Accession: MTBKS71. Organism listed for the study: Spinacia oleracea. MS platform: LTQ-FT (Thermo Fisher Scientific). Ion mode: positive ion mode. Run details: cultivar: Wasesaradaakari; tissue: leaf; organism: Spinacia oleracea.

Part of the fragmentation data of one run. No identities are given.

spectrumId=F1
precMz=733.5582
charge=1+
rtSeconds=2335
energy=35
|mz|rel. int.|
|:-:|:-:|
|417.202|9|
|440.981|38|
|468.342|34|
|476.478|100|
|477.567|54|
|497.410|84|
|505.377|9|
|549.282|6|
|550.489|28|
|581.921|12|
|602.420|30|
|671.090|25|
|687.273|14|

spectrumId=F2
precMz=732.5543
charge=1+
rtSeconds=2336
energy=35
|mz|rel. int.|
|:-:|:-:|
|415.249|5|
|450.060|9|
|468.352|27|
|476.338|100|
|478.461|82|
|496.149|21|
|504.436|80|
|505.514|8|
|522.223|12|
|549.618|58|
|576.298|10|
|591.773|12|
|615.178|28|
|663.209|13|
|713.456|25|

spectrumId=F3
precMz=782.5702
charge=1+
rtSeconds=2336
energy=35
|mz|rel. int.|
|:-:|:-:|
|343.112|3|
|363.126|3|
|426.697|5|
|470.930|6|
|478.259|49|
|496.128|70|
|498.274|10|
|526.389|100|
|544.037|10|
|584.292|8|
|599.461|3|
|602.386|4|
|627.283|5|
|641.363|16|
|651.384|11|
|683.705|5|
|722.495|18|
|723.882|22|

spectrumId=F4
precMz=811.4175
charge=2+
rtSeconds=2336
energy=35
|mz|rel. int.|
|:-:|:-:|
|308.209|3|
|666.084|26|
|680.036|73|
|680.945|15|
|722.340|8|
|723.154|16|
|727.660|7|
|728.518|4|
|736.607|100|
|737.418|17|
|788.029|14|
|788.995|4|
|793.552|9|
|994.427|5|
|1065.342|9|
|1066.419|6|
|1164.476|17|
|1165.505|15|
|1166.501|4|
|1221.517|11|
|1222.548|9|
|1223.442|5|

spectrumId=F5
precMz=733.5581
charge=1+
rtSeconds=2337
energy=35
|mz|rel. int.|
|:-:|:-:|
|327.211|29|
|423.026|27|
|450.272|50|
|451.366|49|
|468.239|55|
|476.392|95|
|478.329|35|
|479.372|81|
|495.290|25|
|496.598|63|
|497.453|100|
|504.685|34|
|505.443|31|
|521.917|44|
|549.795|40|
|550.448|30|
|607.865|27|
|645.103|26|
|665.162|30|
|707.140|39|
|715.328|59|

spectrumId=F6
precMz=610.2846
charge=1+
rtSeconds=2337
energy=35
|mz|rel. int.|
|:-:|:-:|
|174.183|4|
|192.108|2|
|195.187|16|
|224.140|3|
|236.167|9|
|348.295|2|
|365.243|13|
|366.211|5|
|368.133|11|
|369.170|3|
|397.179|93|
|398.283|23|
|434.174|3|
|436.058|13|
|437.105|2|
|448.143|100|
|449.175|22|
|577.211|26|
|578.272|7|
|591.229|2|
|592.279|3|

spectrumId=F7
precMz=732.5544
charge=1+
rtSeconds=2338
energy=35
|mz|rel. int.|
|:-:|:-:|
|212.870|26|
|417.787|11|
|468.296|12|
|476.092|34|
|478.461|48|
|496.334|32|
|504.430|100|
|520.061|21|
|549.373|60|
|559.336|24|
|561.086|13|
|569.008|15|
|589.710|26|
|590.976|41|
|591.674|20|
|634.352|19|
|714.064|73|

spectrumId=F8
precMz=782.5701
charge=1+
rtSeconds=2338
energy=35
|mz|rel. int.|
|:-:|:-:|
|308.131|10|
|466.834|9|
|478.388|64|
|496.390|45|
|524.305|10|
|526.174|100|
|537.158|3|
|544.256|7|
|584.759|14|
|597.487|6|
|598.383|6|
|599.535|11|
|621.719|6|
|651.876|23|
|653.409|4|
|698.668|15|
|699.509|9|
|703.406|17|
|707.731|14|
|711.433|11|
|723.434|28|
|739.217|4|

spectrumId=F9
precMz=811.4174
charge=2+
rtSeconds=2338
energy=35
|mz|rel. int.|
|:-:|:-:|
|666.083|20|
|666.893|3|
|680.046|64|
|681.045|11|
|722.632|17|
|723.494|2|
|727.559|6|
|736.567|100|
|737.426|15|
|787.745|6|
|788.476|12|
|793.089|7|
|793.899|5|
|994.355|4|
|1065.374|10|
|1066.410|6|
|1164.422|18|
|1165.467|12|
|1166.410|3|
|1221.479|10|
|1222.479|9|
|1223.561|3|

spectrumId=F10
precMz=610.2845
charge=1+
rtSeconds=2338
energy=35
|mz|rel. int.|
|:-:|:-:|
|195.177|17|
|224.125|3|
|236.153|10|
|336.176|3|
|365.174|14|
|366.232|5|
|368.141|10|
|369.257|2|
|380.154|2|
|397.194|100|
|398.237|24|
|413.201|2|
|434.260|3|
|436.069|13|
|437.276|3|
|448.143|100|
|449.167|22|
|577.177|23|
|578.255|8|
|591.203|3|
|592.199|2|

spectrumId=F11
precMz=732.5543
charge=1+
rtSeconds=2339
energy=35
|mz|rel. int.|
|:-:|:-:|
|279.091|10|
|370.270|13|
|450.227|16|
|468.403|61|
|476.316|37|
|478.407|100|
|494.459|16|
|496.438|65|
|504.298|65|
|520.210|9|
|547.281|8|
|549.634|30|
|590.301|13|
|611.048|14|
|617.524|85|
|663.167|35|
|704.373|5|
|713.353|10|

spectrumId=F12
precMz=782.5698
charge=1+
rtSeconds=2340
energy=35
|mz|rel. int.|
|:-:|:-:|
|217.079|5|
|257.113|17|
|418.992|8|
|458.233|25|
|478.451|61|
|496.187|82|
|526.434|100|
|532.268|8|
|544.440|19|
|597.326|21|
|598.697|12|
|624.423|12|
|671.648|12|
|707.744|15|
|708.396|17|
|722.479|39|
|723.375|9|
|764.051|10|

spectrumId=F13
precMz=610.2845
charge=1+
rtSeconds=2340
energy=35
|mz|rel. int.|
|:-:|:-:|
|174.139|3|
|192.182|3|
|195.172|19|
|224.195|3|
|236.120|10|
|336.345|2|
|348.267|3|
|365.191|14|
|366.271|5|
|368.159|10|
|397.191|96|
|398.211|24|
|413.158|2|
|436.345|11|
|437.259|2|
|448.185|100|
|449.311|21|
|577.270|24|
|578.227|8|
|591.239|2|
|592.230|3|

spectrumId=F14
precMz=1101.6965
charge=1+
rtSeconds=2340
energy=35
|mz|rel. int.|
|:-:|:-:|
|339.139|7|
|372.176|3|
|391.343|3|
|485.257|18|
|486.171|9|
|504.242|5|
|514.222|4|
|598.254|3|
|607.283|11|
|632.319|4|
|637.232|3|
|647.203|36|
|665.155|100|
|745.302|3|
|859.365|2|
|891.212|5|
|892.380|5|
|970.451|5|
|988.444|4|
|1043.092|14|
|1043.693|5|
|1083.541|28|

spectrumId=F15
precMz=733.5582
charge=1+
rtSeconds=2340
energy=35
|mz|rel. int.|
|:-:|:-:|
|366.216|18|
|418.322|26|
|421.153|30|
|450.493|14|
|451.311|14|
|469.482|42|
|475.674|11|
|477.360|47|
|478.475|8|
|479.376|54|
|496.114|52|
|497.387|100|
|505.078|34|
|520.930|30|
|550.169|78|
|572.522|41|
|582.329|16|
|602.473|8|
|658.432|15|
|715.385|25|

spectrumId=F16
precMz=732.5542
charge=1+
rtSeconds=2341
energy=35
|mz|rel. int.|
|:-:|:-:|
|314.086|17|
|401.894|15|
|410.141|7|
|450.444|90|
|468.075|25|
|468.691|11|
|476.017|100|
|478.388|95|
|494.316|15|
|496.476|64|
|504.366|12|
|516.001|21|
|532.482|15|
|549.492|40|
|590.464|9|
|591.365|66|
|602.034|20|
|614.569|6|
|663.323|21|
|668.967|14|
|713.550|11|
|714.632|13|

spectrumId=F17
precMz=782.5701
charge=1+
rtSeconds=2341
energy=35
|mz|rel. int.|
|:-:|:-:|
|313.335|11|
|379.052|3|
|393.275|8|
|446.318|5|
|478.510|40|
|496.312|61|
|526.239|100|
|544.359|8|
|557.741|5|
|593.321|14|
|597.468|6|
|598.655|4|
|599.543|10|
|628.001|12|
|638.073|10|
|640.547|11|
|641.493|7|
|689.725|3|
|693.442|4|
|707.834|34|
|722.276|19|
|764.419|9|

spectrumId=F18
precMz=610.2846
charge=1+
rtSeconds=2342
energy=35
|mz|rel. int.|
|:-:|:-:|
|174.195|4|
|195.079|18|
|224.054|4|
|236.235|9|
|336.172|2|
|365.233|14|
|366.186|4|
|368.140|13|
|369.113|2|
|397.164|99|
|398.162|23|
|413.147|2|
|434.227|2|
|436.107|15|
|437.213|3|
|448.131|100|
|449.176|24|
|577.216|22|
|578.280|10|
|591.193|2|
|592.200|3|

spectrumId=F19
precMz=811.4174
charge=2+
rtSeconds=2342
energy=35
|mz|rel. int.|
|:-:|:-:|
|308.254|3|
|665.798|12|
|666.498|15|
|680.073|64|
|680.979|14|
|722.620|18|
|723.528|7|
|727.730|6|
|736.605|100|
|737.459|18|
|788.042|15|
|788.856|5|
|793.124|9|
|994.428|5|
|995.388|3|
|1065.411|7|
|1066.437|5|
|1164.521|19|
|1165.506|18|
|1166.497|6|
|1221.505|9|
|1222.547|9|

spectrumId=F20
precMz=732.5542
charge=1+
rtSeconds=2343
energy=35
|mz|rel. int.|
|:-:|:-:|
|316.241|20|
|342.297|8|
|390.910|6|
|468.575|17|
|476.449|37|
|478.393|37|
|496.456|100|
|504.484|61|
|518.241|15|
|522.101|18|
|523.529|5|
|549.660|16|
|590.409|6|
|591.378|18|
|607.577|19|
|619.576|22|
|639.939|6|
|672.190|10|

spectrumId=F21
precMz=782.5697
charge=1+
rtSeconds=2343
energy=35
|mz|rel. int.|
|:-:|:-:|
|313.330|20|
|369.337|9|
|376.215|15|
|478.471|100|
|496.406|24|
|503.395|6|
|526.384|95|
|598.573|5|
|599.323|64|
|620.685|10|
|625.618|7|
|651.061|36|
|651.780|63|
|691.314|7|
|699.264|35|
|707.982|34|
|709.298|16|
|722.380|53|
|723.313|39|
|737.615|8|
|757.817|26|
|759.417|19|

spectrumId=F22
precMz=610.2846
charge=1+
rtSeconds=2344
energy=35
|mz|rel. int.|
|:-:|:-:|
|174.123|3|
|192.102|2|
|195.090|18|
|196.162|2|
|224.187|3|
|236.113|9|
|336.095|3|
|348.238|2|
|365.189|12|
|366.186|6|
|368.072|11|
|369.202|3|
|397.153|97|
|398.261|29|
|434.154|3|
|436.079|12|
|437.128|3|
|448.184|100|
|449.292|24|
|577.212|22|
|578.205|8|
|592.204|3|

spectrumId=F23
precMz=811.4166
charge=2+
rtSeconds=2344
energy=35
|mz|rel. int.|
|:-:|:-:|
|666.035|23|
|667.019|6|
|680.066|72|
|680.887|9|
|681.625|3|
|722.612|18|
|723.487|4|
|727.689|7|
|736.546|100|
|737.404|21|
|788.125|16|
|788.992|4|
|793.126|5|
|994.408|5|
|995.497|3|
|1065.442|10|
|1066.458|7|
|1164.497|23|
|1165.476|16|
|1166.557|4|
|1221.514|10|
|1222.510|8|

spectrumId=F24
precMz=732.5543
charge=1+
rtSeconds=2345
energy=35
|mz|rel. int.|
|:-:|:-:|
|335.996|2|
|381.088|3|
|450.033|6|
|455.407|8|
|468.558|6|
|476.408|100|
|478.312|11|
|494.279|4|
|496.268|26|
|504.375|22|
|521.638|2|
|526.280|10|
|549.328|13|
|574.511|5|
|590.502|13|
|591.731|14|
|683.646|4|
|696.972|4|

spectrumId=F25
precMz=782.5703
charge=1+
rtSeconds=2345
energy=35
|mz|rel. int.|
|:-:|:-:|
|294.083|6|
|313.351|8|
|373.122|10|
|378.092|10|
|439.458|19|
|478.447|80|
|496.337|51|
|498.191|6|
|506.459|23|
|524.642|11|
|526.391|100|
|538.154|11|
|544.379|14|
|598.449|18|
|599.642|23|
|616.807|8|
|641.434|13|
|667.869|8|
|685.378|7|
|722.714|5|
|723.741|10|
|738.843|25|

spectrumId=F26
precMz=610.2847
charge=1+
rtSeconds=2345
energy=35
|mz|rel. int.|
|:-:|:-:|
|174.184|4|
|192.223|2|
|195.088|20|
|224.160|4|
|236.204|10|
|336.177|3|
|348.192|2|
|365.196|15|
|366.287|5|
|368.176|10|
|369.273|2|
|397.205|100|
|398.178|27|
|434.171|3|
|436.091|15|
|437.167|3|
|448.147|99|
|449.239|23|
|577.202|24|
|578.185|10|
|591.294|2|
|592.333|3|

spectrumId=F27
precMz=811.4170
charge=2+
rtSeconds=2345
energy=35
|mz|rel. int.|
|:-:|:-:|
|665.848|10|
|666.581|17|
|679.710|28|
|680.430|47|
|722.344|10|
|723.058|13|
|727.609|7|
|736.592|100|
|737.413|30|
|787.788|4|
|788.456|12|
|793.134|8|
|794.002|6|
|994.352|5|
|995.487|4|
|1065.387|7|
|1066.510|7|
|1164.435|19|
|1165.483|15|
|1166.599|6|
|1221.567|11|
|1222.553|9|

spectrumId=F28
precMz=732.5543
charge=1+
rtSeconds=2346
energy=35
|mz|rel. int.|
|:-:|:-:|
|307.132|11|
|310.308|4|
|315.138|5|
|371.068|9|
|393.144|6|
|417.383|4|
|450.074|11|
|476.305|100|
|478.180|24|
|496.431|37|
|504.333|56|
|549.389|35|
|570.090|16|
|590.638|23|
|591.775|20|
|634.370|7|
|701.492|15|
|713.149|18|

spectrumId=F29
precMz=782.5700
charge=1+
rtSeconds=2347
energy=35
|mz|rel. int.|
|:-:|:-:|
|362.083|10|
|427.373|12|
|441.144|25|
|467.125|9|
|478.311|57|
|491.112|18|
|496.281|67|
|526.420|100|
|554.352|10|
|597.513|29|
|598.856|13|
|599.478|36|
|638.329|19|
|641.542|11|
|651.214|40|
|652.011|35|
|699.281|10|
|707.768|56|
|722.471|55|
|723.431|25|
|751.019|15|
|764.626|13|

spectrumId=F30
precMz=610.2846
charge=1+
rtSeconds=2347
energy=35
|mz|rel. int.|
|:-:|:-:|
|174.166|4|
|195.118|19|
|196.239|2|
|224.217|2|
|236.246|10|
|365.229|13|
|366.225|5|
|368.209|12|
|369.254|3|
|397.238|94|
|398.221|26|
|413.307|2|
|434.211|3|
|436.168|13|
|437.289|3|
|448.195|100|
|449.182|23|
|577.230|23|
|578.214|9|
|591.193|2|
|592.219|3|

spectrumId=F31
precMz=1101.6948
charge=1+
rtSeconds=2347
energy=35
|mz|rel. int.|
|:-:|:-:|
|339.160|6|
|372.308|2|
|391.252|2|
|485.265|15|
|486.188|10|
|504.243|5|
|514.252|5|
|536.134|3|
|598.192|3|
|607.322|13|
|632.419|4|
|647.326|26|
|665.305|100|
|833.382|2|
|873.704|3|
|891.228|4|
|892.181|8|
|970.388|3|
|988.390|6|
|1043.501|22|
|1073.563|3|
|1083.561|24|

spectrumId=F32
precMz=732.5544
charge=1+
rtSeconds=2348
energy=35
|mz|rel. int.|
|:-:|:-:|
|308.384|11|
|418.373|21|
|445.458|11|
|449.331|11|
|450.429|45|
|476.386|100|
|478.135|36|
|494.206|15|
|496.394|12|
|497.814|5|
|504.388|73|
|549.566|13|
|569.508|9|
|590.693|19|
|591.397|13|
|607.754|28|
|713.272|12|

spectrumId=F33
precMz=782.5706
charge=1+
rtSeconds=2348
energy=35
|mz|rel. int.|
|:-:|:-:|
|249.112|13|
|311.247|13|
|312.998|37|
|419.169|12|
|471.572|15|
|478.412|94|
|480.258|9|
|496.359|79|
|526.288|100|
|592.848|13|
|597.107|21|
|598.414|6|
|599.836|11|
|607.465|15|
|637.348|8|
|681.517|10|
|683.177|14|
|694.224|66|
|721.932|9|
|723.578|29|

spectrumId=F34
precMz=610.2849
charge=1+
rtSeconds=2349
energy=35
|mz|rel. int.|
|:-:|:-:|
|174.076|2|
|192.147|2|
|195.200|17|
|196.150|2|
|224.208|3|
|236.172|9|
|348.223|2|
|365.257|12|
|366.209|4|
|368.112|10|
|397.177|94|
|398.211|27|
|413.269|3|
|434.160|2|
|436.036|13|
|437.241|3|
|448.199|100|
|449.185|24|
|577.271|25|
|578.293|8|
|591.194|2|
|592.202|3|

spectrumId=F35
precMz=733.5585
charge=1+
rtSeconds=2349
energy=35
|mz|rel. int.|
|:-:|:-:|
|315.049|49|
|335.247|34|
|451.364|10|
|468.516|8|
|476.445|75|
|477.373|85|
|479.155|34|
|496.259|100|
|505.286|57|
|571.639|61|
|592.317|13|
|614.061|12|
|618.848|10|
|635.211|25|
|641.431|21|
|684.149|19|
|700.870|23|
|717.618|17|

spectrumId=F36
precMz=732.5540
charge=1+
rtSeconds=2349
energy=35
|mz|rel. int.|
|:-:|:-:|
|450.025|64|
|468.310|49|
|476.418|41|
|478.420|84|
|496.234|100|
|504.346|22|
|522.021|23|
|549.625|8|

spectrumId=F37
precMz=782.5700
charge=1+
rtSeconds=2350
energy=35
|mz|rel. int.|
|:-:|:-:|
|264.107|9|
|279.326|13|
|364.287|18|
|385.085|22|
|411.346|11|
|443.218|8|
|478.359|100|
|496.269|92|
|526.350|87|
|570.418|19|
|597.551|29|
|599.316|11|
|625.730|9|
|641.277|6|
|694.458|5|
|699.477|9|
|700.237|17|
|708.375|23|
|722.585|58|
|723.290|36|
|736.540|14|
|760.055|17|

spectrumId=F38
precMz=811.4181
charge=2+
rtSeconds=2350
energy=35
|mz|rel. int.|
|:-:|:-:|
|308.205|3|
|666.116|22|
|666.960|4|
|671.165|3|
|680.041|68|
|680.949|10|
|722.680|19|
|727.735|6|
|736.583|100|
|737.435|16|
|788.104|13|
|788.961|4|
|793.584|8|
|994.438|5|
|995.440|4|
|1065.352|9|
|1066.436|5|
|1164.449|18|
|1165.505|13|
|1166.503|4|
|1221.462|9|
|1222.486|8|

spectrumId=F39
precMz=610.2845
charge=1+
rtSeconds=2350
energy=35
|mz|rel. int.|
|:-:|:-:|
|174.145|3|
|195.104|18|
|196.190|2|
|224.196|3|
|236.118|10|
|348.148|2|
|365.264|14|
|366.307|2|
|368.186|11|
|369.242|3|
|380.237|2|
|397.193|91|
|398.244|23|
|413.279|3|
|434.223|3|
|436.139|12|
|437.207|3|
|448.184|100|
|449.282|27|
|577.203|24|
|578.232|8|
|592.274|3|

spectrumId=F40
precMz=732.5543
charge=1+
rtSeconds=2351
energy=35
|mz|rel. int.|
|:-:|:-:|
|311.269|15|
|334.174|12|
|362.296|33|
|387.676|9|
|404.842|10|
|429.285|24|
|450.188|67|
|468.184|50|
|476.371|81|
|478.385|50|
|483.311|20|
|496.321|100|
|504.237|68|
|522.291|19|
|549.723|32|
|552.113|34|
|570.146|12|
|590.599|33|
|634.558|19|
|651.592|18|
|700.381|11|
|714.844|13|

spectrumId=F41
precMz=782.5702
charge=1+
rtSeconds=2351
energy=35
|mz|rel. int.|
|:-:|:-:|
|277.084|12|
|304.965|9|
|447.268|10|
|461.166|21|
|468.914|8|
|478.368|50|
|496.514|100|
|526.475|84|
|597.581|15|
|598.486|17|
|599.577|15|
|641.336|13|
|651.736|57|
|693.811|42|
|699.339|13|
|722.459|15|
|723.574|14|
|739.009|35|
|762.848|8|

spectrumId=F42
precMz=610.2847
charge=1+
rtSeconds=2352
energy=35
|mz|rel. int.|
|:-:|:-:|
|174.162|3|
|195.184|17|
|224.161|3|
|236.222|9|
|336.261|3|
|348.242|2|
|365.245|12|
|366.334|4|
|368.203|12|
|397.241|95|
|398.206|24|
|404.169|2|
|434.257|3|
|436.139|12|
|437.225|3|
|448.180|100|
|449.199|20|
|577.234|22|
|578.351|9|
|592.207|3|

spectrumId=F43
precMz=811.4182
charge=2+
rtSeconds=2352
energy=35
|mz|rel. int.|
|:-:|:-:|
|439.004|5|
|666.041|40|
|666.876|5|
|679.726|49|
|680.426|72|
|722.670|24|
|723.487|6|
|727.929|13|
|736.199|57|
|736.955|100|
|737.960|5|
|788.091|20|
|792.932|6|
|793.651|7|
|994.302|5|
|1065.389|12|
|1066.407|12|
|1164.474|29|
|1165.507|27|
|1166.523|6|
|1221.516|15|
|1222.501|11|

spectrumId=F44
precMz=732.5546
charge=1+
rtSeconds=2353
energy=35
|mz|rel. int.|
|:-:|:-:|
|341.303|10|
|357.230|11|
|392.963|48|
|408.145|20|
|419.207|18|
|450.489|61|
|468.189|31|
|470.207|12|
|476.414|100|
|478.546|61|
|494.373|9|
|496.388|76|
|504.350|59|
|522.324|38|
|549.502|11|
|570.049|10|
|575.565|15|
|577.598|10|
|591.412|35|
|633.770|13|
|652.009|23|
|714.194|29|

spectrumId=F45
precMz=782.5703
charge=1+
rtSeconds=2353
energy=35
|mz|rel. int.|
|:-:|:-:|
|283.319|9|
|335.121|6|
|410.505|15|
|419.312|7|
|422.025|22|
|438.008|18|
|478.294|100|
|496.191|74|
|524.338|13|
|526.426|82|
|597.624|5|
|598.745|13|
|610.174|28|
|651.397|14|
|666.519|12|
|672.521|38|
|693.953|16|
|707.677|32|
|722.509|59|
|759.318|12|
|764.097|16|
|764.755|10|

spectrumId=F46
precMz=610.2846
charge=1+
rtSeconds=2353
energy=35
|mz|rel. int.|
|:-:|:-:|
|174.211|3|
|192.241|2|
|195.130|16|
|224.139|2|
|236.123|9|
|365.228|15|
|366.333|5|
|368.158|13|
|369.173|3|
|380.228|3|
|397.210|95|
|398.218|24|
|434.180|4|
|436.253|13|
|437.259|3|
|448.183|100|
|449.192|22|
|577.220|23|
|578.331|9|
|591.151|2|
|592.273|2|

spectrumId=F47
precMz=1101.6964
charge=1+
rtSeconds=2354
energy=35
|mz|rel. int.|
|:-:|:-:|
|339.193|7|
|357.152|2|
|372.276|3|
|391.180|3|
|485.254|18|
|486.224|7|
|504.241|5|
|514.243|4|
|598.264|2|
|607.209|8|
|619.250|3|
|632.278|3|
|647.199|28|
|665.217|100|
|745.299|3|
|834.344|3|
|891.348|6|
|892.463|6|
|970.388|4|
|988.374|3|
|1043.393|16|
|1083.601|27|

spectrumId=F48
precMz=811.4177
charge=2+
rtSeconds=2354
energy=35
|mz|rel. int.|
|:-:|:-:|
|308.141|3|
|666.058|19|
|666.905|6|
|680.066|70|
|680.880|16|
|722.299|8|
|722.941|16|
|727.583|5|
|728.393|4|
|736.606|100|
|737.478|17|
|788.203|17|
|793.173|8|
|994.460|4|
|995.447|5|
|1065.444|10|
|1066.456|5|
|1164.452|19|
|1165.490|17|
|1166.550|4|
|1221.472|9|
|1222.496|11|

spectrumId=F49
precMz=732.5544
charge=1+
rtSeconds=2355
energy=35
|mz|rel. int.|
|:-:|:-:|
|239.292|15|
|335.268|10|
|393.964|26|
|450.100|9|
|476.376|100|
|478.287|74|
|496.453|71|
|504.577|28|
|549.532|38|
|603.829|22|
|607.977|16|
|620.776|41|
|689.212|29|
|710.446|9|
|715.387|14|

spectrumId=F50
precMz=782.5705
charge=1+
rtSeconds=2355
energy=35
|mz|rel. int.|
|:-:|:-:|
|313.330|6|
|321.679|7|
|422.162|24|
|456.131|6|
|478.406|100|
|496.371|92|
|498.511|21|
|525.773|25|
|526.387|100|
|544.612|21|
|555.106|10|
|572.334|7|
|626.376|8|
|641.240|27|
|684.381|6|
|694.458|15|
|708.018|90|
|722.418|22|
|723.404|20|
|728.719|20|
|763.484|18|

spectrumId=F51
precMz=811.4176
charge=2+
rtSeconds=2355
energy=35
|mz|rel. int.|
|:-:|:-:|
|456.308|3|
|665.772|12|
|666.535|15|
|671.082|3|
|680.022|60|
|680.928|12|
|722.613|16|
|727.727|5|
|736.562|100|
|737.381|13|
|788.094|18|
|788.979|3|
|793.501|8|
|994.388|5|
|1065.432|9|
|1066.522|6|
|1164.455|18|
|1165.449|14|
|1166.456|5|
|1221.473|10|
|1222.519|7|
|1223.545|3|

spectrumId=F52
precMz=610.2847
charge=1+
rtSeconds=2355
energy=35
|mz|rel. int.|
|:-:|:-:|
|174.189|3|
|192.218|2|
|195.187|15|
|224.132|3|
|236.146|10|
|336.207|2|
|348.256|2|
|365.225|15|
|366.232|4|
|368.133|12|
|369.273|2|
|397.227|100|
|398.321|24|
|434.203|3|
|436.085|14|
|437.218|3|
|448.195|96|
|449.251|21|
|577.223|22|
|578.305|9|
|591.208|2|
|592.243|2|

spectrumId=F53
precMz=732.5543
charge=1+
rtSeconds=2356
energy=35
|mz|rel. int.|
|:-:|:-:|
|359.385|26|
|393.975|14|
|408.269|17|
|417.486|9|
|445.475|6|
|476.394|100|
|478.355|45|
|493.933|18|
|496.409|14|
|503.984|26|
|513.111|32|
|522.117|32|
|549.467|10|
|589.362|15|
|590.454|14|
|591.368|12|
|607.890|5|
|631.001|15|
|671.173|6|

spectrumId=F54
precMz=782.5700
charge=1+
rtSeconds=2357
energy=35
|mz|rel. int.|
|:-:|:-:|
|268.941|8|
|294.255|3|
|312.059|4|
|313.282|2|
|478.375|100|
|496.312|48|
|504.523|5|
|526.341|50|
|554.965|4|
|567.518|3|
|598.407|4|
|640.479|8|
|651.391|8|
|653.230|10|
|708.124|30|
|709.104|4|
|722.441|41|
|723.453|14|
|760.486|15|

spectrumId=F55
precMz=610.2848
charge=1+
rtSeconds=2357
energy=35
|mz|rel. int.|
|:-:|:-:|
|174.112|4|
|195.201|17|
|196.165|2|
|224.147|3|
|236.164|8|
|336.227|2|
|365.215|13|
|366.225|4|
|368.179|12|
|369.310|2|
|397.194|93|
|398.286|22|
|434.205|3|
|436.037|13|
|437.185|2|
|448.195|100|
|449.181|22|
|577.251|22|
|578.306|8|
|592.264|3|

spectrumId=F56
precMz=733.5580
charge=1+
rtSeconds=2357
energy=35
|mz|rel. int.|
|:-:|:-:|
|280.301|41|
|335.131|55|
|359.744|43|
|437.315|36|
|450.153|31|
|451.202|64|
|476.347|34|
|477.334|47|
|478.429|81|
|479.509|100|
|496.369|47|
|497.286|67|
|504.655|75|
|505.306|84|
|525.510|42|
|550.097|47|
|556.483|41|
|570.998|45|
|587.235|27|
|651.982|40|
|658.562|60|
|716.046|28|

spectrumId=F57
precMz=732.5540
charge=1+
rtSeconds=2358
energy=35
|mz|rel. int.|
|:-:|:-:|
|230.247|38|
|348.233|29|
|476.294|46|
|478.384|100|
|496.467|98|
|504.975|17|
|517.310|24|
|544.828|21|
|549.035|17|
|549.640|14|
|567.860|14|
|590.337|90|
|615.977|16|
|654.011|42|
|657.183|42|
|672.361|23|
|713.502|19|
|714.314|70|

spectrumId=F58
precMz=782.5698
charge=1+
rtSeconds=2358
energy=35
|mz|rel. int.|
|:-:|:-:|
|270.835|25|
|463.402|3|
|478.232|45|
|496.330|100|
|526.211|83|
|544.336|7|
|598.610|8|
|641.475|9|
|651.809|14|
|707.951|17|
|721.930|10|
|723.645|12|
|735.747|24|

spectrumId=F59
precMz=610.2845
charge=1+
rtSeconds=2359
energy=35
|mz|rel. int.|
|:-:|:-:|
|174.115|5|
|195.146|17|
|224.206|2|
|236.225|9|
|336.234|3|
|348.108|3|
|365.225|14|
|366.289|4|
|368.190|11|
|369.299|3|
|397.239|100|
|398.234|25|
|413.228|2|
|434.242|3|
|436.138|15|
|437.170|2|
|448.200|100|
|449.274|27|
|577.212|22|
|578.323|9|
|591.268|3|
|592.279|3|

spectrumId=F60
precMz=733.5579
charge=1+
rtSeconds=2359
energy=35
|mz|rel. int.|
|:-:|:-:|
|333.397|7|
|408.790|5|
|469.036|5|
|476.036|8|
|477.376|100|
|479.109|11|
|496.421|24|
|497.234|17|
|505.572|9|
|523.192|9|
|550.326|5|
|570.803|9|
|585.171|10|
|592.504|26|
|603.371|14|
|612.531|9|
|633.247|19|
|652.091|29|
|670.511|12|
|701.445|20|
|714.830|12|
